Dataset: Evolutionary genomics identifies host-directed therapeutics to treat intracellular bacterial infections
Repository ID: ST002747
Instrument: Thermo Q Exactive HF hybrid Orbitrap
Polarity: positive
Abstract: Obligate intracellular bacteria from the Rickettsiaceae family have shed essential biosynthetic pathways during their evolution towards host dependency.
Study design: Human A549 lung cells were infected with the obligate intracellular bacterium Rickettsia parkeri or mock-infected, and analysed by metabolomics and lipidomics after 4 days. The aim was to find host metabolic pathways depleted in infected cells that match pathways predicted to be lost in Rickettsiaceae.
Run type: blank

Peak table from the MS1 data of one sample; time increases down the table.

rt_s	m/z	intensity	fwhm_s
34	346.2588	3.0e5	8
34	500.2860	2.8e5	6
34	464.2674	2.5e5	2
34	544.3485	2.1e5	13
34	518.3690	1.9e5	9
34	267.1952	1.6e5	8
34	567.2774	1.5e5	5
34	611.3042	1.3e5	6
34	367.2100	5.0e5	5
34	508.3482	3.8e5	6
34	262.2376	3.4e5	2
34	418.3162	3.4e5	10
34	360.2548	3.2e5	3
34	500.3222	3.1e5	14
34	564.3759	2.5e5	11
34	514.3379	2.3e5	3
34	271.2268	2.3e5	3
34	332.2236	2.3e5	2
34	339.2157	2.0e5	7
34	327.2162	1.9e5	4
34	537.2675	1.6e5	10
34	483.2200	1.6e5	4
35	476.3041	5.4e5	8
35	562.3599	3.3e5	14
35	409.2202	2.9e5	11
35	486.3426	2.6e5	18
35	453.2269	2.1e5	4
35	407.2414	1.8e5	6
35	337.1995	1.6e5	4
35	446.3477	1.4e5	3
35	469.2780	1.4e5	6
35	351.2378	5.5e5	2
35	411.2360	3.4e5	7
35	390.2296	2.8e5	3
35	558.3276	2.4e5	8
36	373.2204	2.9e5	4
36	396.2960	2.8e5	3
36	495.2570	2.7e5	8
36	440.3219	1.9e5	2
36	558.3642	1.6e5	11
36	420.2762	1.5e5	3
36	223.1693	1.4e5	6
36	498.3067	9.7e4	2
36	467.2621	2.8e5	9
36	340.2696	2.6e5	2
36	516.3529	2.5e5	16
36	489.3245	2.3e5	9
36	383.2427	1.7e5	6
36	384.2743	1.6e5	8
36	381.2620	1.4e5	5
36	228.2323	1.3e5	9
37	416.3006	5.1e5	9
37	483.2570	4.4e5	10
37	226.2167	2.5e5	3
37	403.2932	2.2e5	3
37	378.2852	2.1e5	5
37	400.3062	2.0e5	14
37	553.2990	1.5e5	8
37	260.2221	1.2e5	4
37	533.3507	1.1e5	6
37	397.2577	8.9e4	5
37	343.1880	2.6e5	2
37	354.2642	2.5e5	2
37	472.3636	1.7e5	32
37	613.3197	1.5e5	6
37	406.2248	4.3e5	4
37	376.2495	2.7e5	3
37	546.3645	2.7e5	18
37	426.3693	1.6e5	3
37	363.2147	1.4e5	4
37	254.2115	1.3e5	4
37	577.3394	1.1e5	3
37	572.3799	1.1e5	8
37	511.2695	1.1e5	3
37	432.2395	1.0e5	3
37	367.2476	1.0e5	9
37	473.3293	9.5e4	12
37	283.1751	9.2e4	8
38	386.2902	3.9e5	4
38	348.2187	1.9e5	3
38	411.1798	1.9e5	2
38	418.2971	1.8e5	2
38	472.3084	1.7e5	4
38	395.2212	1.7e5	3
38	341.2320	1.5e5	4
38	349.2051	1.4e5	3
38	356.2907	1.1e5	9
38	405.2267	1.1e5	5
38	353.1742	1.1e5	3
38	405.2482	1.1e5	3
38	646.3798	1.0e5	3
38	395.1848	9.8e4	4
38	542.3330	9.1e4	13
38	313.1987	4.8e5	2
38	423.2890	3.2e5	2
38	301.7944	1.6e5	4
38	309.2056	1.4e5	7
38	556.3484	1.0e5	7
38	323.2211	9.1e4	6
38	509.3103	8.9e4	7
38	517.3560	7.7e4	3
39	500.3794	5.0e5	3
39	426.3064	4.5e5	3
39	523.2891	1.6e5	7
39	528.3537	1.6e5	14
39	306.2276	1.5e5	3
39	542.3693	1.4e5	12
39	620.4011	1.2e5	9
39	322.2742	1.2e5	3
39	563.3609	8.7e4	10
39	560.3798	2.1e5	15
39	369.2266	2.0e5	11
39	453.3689	1.8e5	2
39	548.3802	1.6e5	16
39	237.1850	1.6e5	5
39	255.1954	1.5e5	3
39	732.5532	1.4e5	7
39	295.2258	1.4e5	5
39	532.3299	1.0e5	4
39	504.2984	1.0e5	3
39	344.2795	1.0e5	7
39	226.1802	1.0e5	8
39	439.2682	9.0e4	8
39	550.3952	8.5e4	5
39	418.2610	4.2e5	9
39	474.3425	3.0e5	18
39	488.3582	2.7e5	15
39	240.2323	2.1e5	2
39	255.2319	1.6e5	3
39	457.2048	1.1e5	4
39	452.2493	9.3e4	4
39	377.2311	7.9e4	3
39	474.3240	7.7e4	5
40	476.3585	2.4e5	8
40	360.2549	1.3e5	6
40	225.1961	1.2e5	2
40	300.2533	1.2e5	4
40	438.3430	9.8e4	3
40	412.3059	9.0e4	9
40	483.2939	8.3e4	7
40	395.3270	3.9e5	3
40	449.3384	2.0e5	3
40	417.3088	1.7e5	3
41	277.2010	5.0e5	3
41	294.2276	3.5e5	3
41	269.2951	1.8e5	3
41	255.1570	1.2e5	2
41	488.3030	1.2e5	4
41	385.3425	1.0e5	4
41	362.2671	8.6e4	3
41	368.2795	1.9e5	4
41	453.2826	1.4e5	12
41	440.3852	1.1e5	3
41	293.2322	3.2e5	3
41	310.2587	1.3e5	3
41	532.3849	1.3e5	19
41	372.3108	9.2e4	6
42	272.2584	2.8e5	2
42	458.3477	2.0e5	21
42	271.0028	1.2e5	2
42	430.3526	1.1e5	9
42	379.2463	1.1e5	6
42	486.3788	1.0e5	8
42	346.2225	3.3e5	3
42	530.3692	1.8e5	15
42	516.3347	1.8e5	5
42	490.3733	1.1e5	6
42	323.1465	1.0e5	2
42	556.3849	9.2e4	5
42	349.2046	7.9e4	4
43	460.2697	3.9e5	3
43	416.3369	2.1e5	6
43	301.1645	1.7e5	2
43	586.3956	8.0e4	4
43	349.2585	3.6e5	3
43	455.3869	1.3e5	5
43	371.2411	1.2e5	3
43	500.3949	7.8e4	3
43	311.1262	4.4e5	3
43	484.3479	1.7e5	3
43	544.3850	1.6e5	20
43	558.4210	1.5e5	3
43	415.2115	1.5e5	6
43	405.3117	1.4e5	3
43	393.2617	1.3e5	9
43	250.2165	1.2e5	2
43	432.2381	1.2e5	3
43	302.9173	1.2e5	2
43	352.1528	1.0e5	3
43	298.0468	9.0e4	2
43	249.2060	9.0e4	2
43	396.1039	8.9e4	2
43	441.3720	8.7e4	1
43	318.3003	8.7e4	3
43	531.3712	7.9e4	3
44	358.2951	2.7e5	7
44	388.2857	1.2e5	3
44	313.2371	1.1e5	6
44	304.9149	8.2e4	2
44	301.2850	2.3e5	3
44	414.3217	2.0e5	15
44	256.2271	2.0e5	5
44	335.2199	1.8e5	9
44	384.1580	1.2e5	4
44	343.1312	2.9e5	4
44	557.3486	2.5e5	3
44	964.5843	1.6e5	3
44	579.3600	1.6e5	3
44	419.3277	1.3e5	2
44	278.2096	1.0e5	3
44	388.3420	8.3e4	4
45	290.2688	5.4e5	3
45	432.2512	3.6e5	3
45	535.3351	2.9e5	3
45	262.2166	1.4e5	2
45	446.3474	1.1e5	11
45	601.3752	1.1e5	4
45	313.1988	9.8e4	3
45	513.3225	4.2e5	3
45	920.5580	3.7e5	3
45	387.1929	3.3e5	3
45	402.3217	2.3e5	10
45	514.3746	1.2e5	19
45	294.2063	8.6e4	5
45	223.1693	8.0e4	11
46	876.5323	5.2e5	3
46	454.4006	2.6e5	3
46	301.7963	2.1e5	5
46	338.2538	1.5e5	6
46	965.5867	1.1e5	3
46	437.3736	1.1e5	4
46	306.2902	5.0e5	3
46	431.3251	4.1e5	4
46	382.2955	3.4e5	2
46	340.9165	3.1e5	2
46	360.1807	2.5e5	3
46	288.2534	2.0e5	5
46	385.2439	1.9e5	2
46	379.2356	1.8e5	2
46	470.3481	1.7e5	12
46	500.3584	1.7e5	15
46	343.0486	1.3e5	2
46	600.4686	1.2e5	5
46	496.4478	1.2e5	4
46	350.3266	1.0e5	10
47	436.2699	5.4e5	3
47	432.3318	3.5e5	8
47	532.3296	2.2e5	4
47	368.3008	2.0e5	4
47	392.2429	1.6e5	3
47	510.4637	1.6e5	2
47	328.1755	1.2e5	3
47	509.2536	1.2e5	5
47	588.4114	1.1e5	8
47	384.3107	1.0e5	10
47	251.2007	9.7e4	6
47	337.1046	5.0e5	3
47	301.7881	2.4e5	3
47	414.3063	2.1e5	2
47	338.2688	1.3e5	8
47	228.2687	1.3e5	3
47	353.2686	1.1e5	10
47	351.2540	1.1e5	20
47	327.2517	8.9e4	7
47	516.3897	1.5e5	8
47	307.2260	1.0e5	2
47	483.2567	9.9e4	3
47	463.2675	8.3e4	3
48	352.2850	2.1e5	3
48	329.2089	1.7e5	2
48	386.2538	8.4e4	3
48	620.4005	8.0e4	5
48	348.3261	1.3e5	4
48	220.9347	9.5e4	136
48	456.3324	9.4e4	9
48	394.3316	8.6e4	4
48	391.2095	1.0e5	3
48	442.3168	9.9e4	6
49	424.3272	3.1e5	3
49	436.2907	1.1e5	3
49	254.2479	9.5e4	2
49	272.2584	4.2e5	2
49	316.2847	1.1e5	4
49	329.2301	9.0e4	3
50	352.3058	2.3e5	3
50	293.2109	1.6e5	5
50	380.3159	9.4e4	4
50	324.2744	4.7e5	3
50	528.3906	8.5e4	21
50	256.2635	1.6e5	3
50	352.2696	1.4e5	4
50	397.2567	8.8e4	5
50	258.2429	4.8e5	2
50	368.3158	9.6e4	6
50	310.2378	9.5e4	4
51	322.2588	1.9e5	3
51	420.3323	1.7e5	9
51	486.2128	8.6e4	3
51	616.4063	8.1e4	10
51	425.1348	1.7e5	5
51	264.2323	1.7e5	2
51	325.1073	1.5e5	3
52	398.1738	2.8e5	5
52	332.2797	2.5e5	5
52	414.3577	1.6e5	4
52	263.2217	1.6e5	2
52	442.1250	1.5e5	6
52	346.2953	1.5e5	4
52	352.3210	1.0e5	5
52	501.4101	9.6e4	5
52	297.2423	8.1e4	10
53	337.2351	3.6e5	20
53	308.2794	1.1e5	3
53	530.4059	9.9e4	15
53	412.3268	8.9e4	2
53	493.1225	7.8e4	6
53	415.1059	1.2e5	6
53	276.2323	8.0e4	3
53	510.4633	7.9e4	3
53	294.2429	1.9e5	3
53	380.2234	9.4e4	5
53	451.3206	7.9e4	3
53	428.3373	2.6e5	5
53	445.3404	2.4e5	3
53	376.3061	1.5e5	4
53	468.4167	1.5e5	3
53	404.3374	1.3e5	5
54	470.3837	8.4e4	5
54	414.2423	8.5e4	3
54	412.3422	8.1e4	6
54	270.3156	4.2e5	3
56	371.3270	4.7e5	2
56	482.3690	1.0e5	3
57	327.0781	8.2e4	4
57	518.4058	8.8e4	8
57	391.2094	9.4e4	3
58	293.1353	4.5e5	3
58	380.2402	1.4e5	3
58	444.3686	1.7e5	5
58	394.2557	8.5e4	3
58	356.2907	1.3e5	73
58	352.2849	1.0e5	4
58	365.2899	9.1e4	3
59	556.2661	2.9e5	4
59	421.2919	1.2e5	4
59	456.3687	1.1e5	20
59	416.3374	2.3e5	6
59	372.3109	1.6e5	5
60	584.2980	2.9e5	4
60	561.2217	1.1e5	4
60	330.9489	1.8e5	3
60	332.9465	9.7e4	3
60	577.3854	2.2e5	3
60	300.2899	1.5e5	3
62	302.3055	2.0e5	7
62	353.1388	1.7e5	3
62	322.2378	1.7e5	4
62	496.3042	2.6e5	3
62	319.2846	1.0e5	6
62	294.2066	1.5e5	4
62	339.1579	1.3e5	3
62	278.2481	1.1e5	3
62	486.3790	8.5e4	18
62	459.3562	5.6e5	3
62	482.4322	3.3e5	3
62	524.4793	2.3e5	3
62	538.4952	2.2e5	3
62	495.4274	1.6e5	3
62	528.2727	1.4e5	2
62	416.2679	1.1e5	4
62	481.4120	9.5e4	3
62	500.3950	8.5e4	32
63	439.1506	1.5e5	7
63	515.4258	9.7e4	4
63	394.2393	8.9e4	7
63	412.1898	2.5e5	4
63	258.2430	1.8e5	3
63	429.1220	1.2e5	4
63	378.3002	1.0e5	4
63	494.3253	9.6e4	5
63	290.2480	8.6e4	3
63	364.2846	8.6e4	5
63	221.1175	8.5e4	4
63	456.1409	1.4e5	7
63	525.4827	8.6e4	3
63	277.2375	2.9e5	3
63	294.2640	1.5e5	3
63	329.3163	1.5e5	3
63	321.2638	1.1e5	2
63	338.2902	1.1e5	3
63	458.3842	9.0e4	10
64	322.2954	2.0e5	2
65	577.3853	2.4e5	3
65	509.4797	1.7e5	3
65	460.2931	1.2e5	4
66	523.4953	1.6e5	3
66	388.2120	3.2e5	4
66	267.1721	3.1e5	3
66	365.1362	2.2e5	3
66	546.3197	1.1e5	2
